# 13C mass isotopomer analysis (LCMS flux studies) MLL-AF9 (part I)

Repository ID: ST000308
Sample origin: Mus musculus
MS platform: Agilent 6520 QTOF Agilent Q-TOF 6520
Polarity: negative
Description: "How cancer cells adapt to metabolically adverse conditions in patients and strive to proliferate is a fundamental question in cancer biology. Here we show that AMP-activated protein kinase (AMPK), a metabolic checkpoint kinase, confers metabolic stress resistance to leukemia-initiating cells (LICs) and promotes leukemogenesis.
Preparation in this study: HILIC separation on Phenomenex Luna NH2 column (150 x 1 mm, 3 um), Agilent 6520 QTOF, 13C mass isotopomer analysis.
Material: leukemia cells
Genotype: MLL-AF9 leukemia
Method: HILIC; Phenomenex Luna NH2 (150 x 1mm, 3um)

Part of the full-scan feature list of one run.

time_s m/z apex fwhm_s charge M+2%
142 125.035 1.3e3 7 - -
143 616.289 5.6e3 7 1 69
143 806.552 4.7e3 13 1 -
143 356.102 4.6e3 7 - -
143 296.081 3.3e3 7 - -
143 804.544 1.7e3 6 - -
143 850.555 1.7e3 5 - -
143 632.263 1.7e3 6 - -
143 594.962 1.6e3 9 - -
144 656.405 4.9e3 8 1 -
144 780.517 3.7e3 7 - -
144 251.030 2.8e3 11 - -
144 826.536 2.2e3 15 - -
144 634.262 1.6e3 6 - -
145 756.494 3.1e3 8 1 103
145 832.562 2.9e3 30 1 -
145 766.525 2.3e3 19 1 -
145 588.364 2.0e3 9 - -
145 374.137 1.5e3 6 - -
145 494.968 1.5e3 8 - -
145 430.974 1.3e3 8 - -
145 444.970 1.3e3 11 - -
146 682.425 3.5e3 10 1 -
146 708.437 2.0e3 7 - -
146 734.464 2.0e3 10 - -
146 153.991 1.9e3 17 - -
146 732.503 1.5e3 10 - -
147 848.650 4.9e3 47 - -
147 824.562 3.6e3 4 - -
147 769.543 2.8e3 9 - -
147 633.490 2.6e3 22 - -
147 539.251 2.2e3 15 - -
147 590.363 2.2e3 8 - -
147 852.551 1.9e3 18 1 -
147 311.168 1.2e3 4 - -
148 263.044 3.2e3 14 - -
148 305.080 2.8e3 5 - -
148 776.553 2.4e3 45 1 -
148 675.498 1.6e3 5 - -
148 791.597 1.5e3 11 - -
148 816.596 1.4e3 12 - -
148 674.493 1.3e3 20 - -
149 443.235 1.9e3 14 - -
149 670.425 1.5e3 12 - -
150 647.464 4.1e3 25 1 28
150 821.624 2.4e3 15 - -
150 699.495 1.9e3 32 - -
150 703.539 1.9e3 26 - -
150 330.976 1.5e3 25 - -
150 198.954 1.3e3 34 - -
151 794.530 3.8e3 19 - -
151 849.654 3.2e3 50 - -
151 489.277 3.0e3 7 1 -
151 673.479 3.0e3 28 - -
151 792.566 2.0e3 15 1 -
152 473.281 3.4e3 8 1 -
152 780.541 1.8e3 20 - -
152 619.432 1.7e3 16 - -
152 730.551 1.6e3 24 - -
152 760.504 1.5e3 10 - -
152 685.432 1.4e3 8 - -
152 330.919 1.4e3 31 - -
153 729.561 2.2e3 23 - -
153 797.521 1.8e3 8 - -
153 850.622 1.6e3 19 - -
153 261.055 1.4e3 27 - -
153 349.238 1.3e3 6 - -
153 858.559 1.3e3 18 - -
154 351.219 2.4e3 9 - -
154 172.957 2.4e3 37 - -
154 280.982 1.7e3 18 - -
154 723.491 1.4e3 26 - -
154 754.538 1.3e3 16 - -
155 321.209 5.2e3 6 1 -
155 798.515 1.9e3 6 - -
155 141.016 1.3e3 36 - -
156 528.273 5.3e3 8 1 -
156 796.524 4.0e3 16 - -
156 775.467 1.3e3 4 - -
156 882.525 1.2e3 5 - -
157 307.193 5.6e3 7 - -
157 684.436 4.1e3 20 1 49
157 337.204 4.0e3 7 - -
157 381.233 2.6e3 7 - -
157 795.538 1.6e3 15 - -
157 662.538 1.5e3 22 - -
158 834.581 4.0e3 33 - -
158 836.562 2.9e3 9 - -
158 772.499 2.6e3 10 - -
158 446.355 2.5e3 17 - -
158 504.278 1.9e3 9 1 -
158 368.973 1.7e3 6 - -
158 323.192 1.5e3 5 - -
158 506.296 1.4e3 4 - -
159 702.540 4.7e3 74 - -
159 411.108 1.7e3 11 - -
159 631.515 1.5e3 23 - -
159 599.372 1.2e3 24 - -
160 353.206 3.6e3 8 - -
160 250.144 2.8e3 7 - -
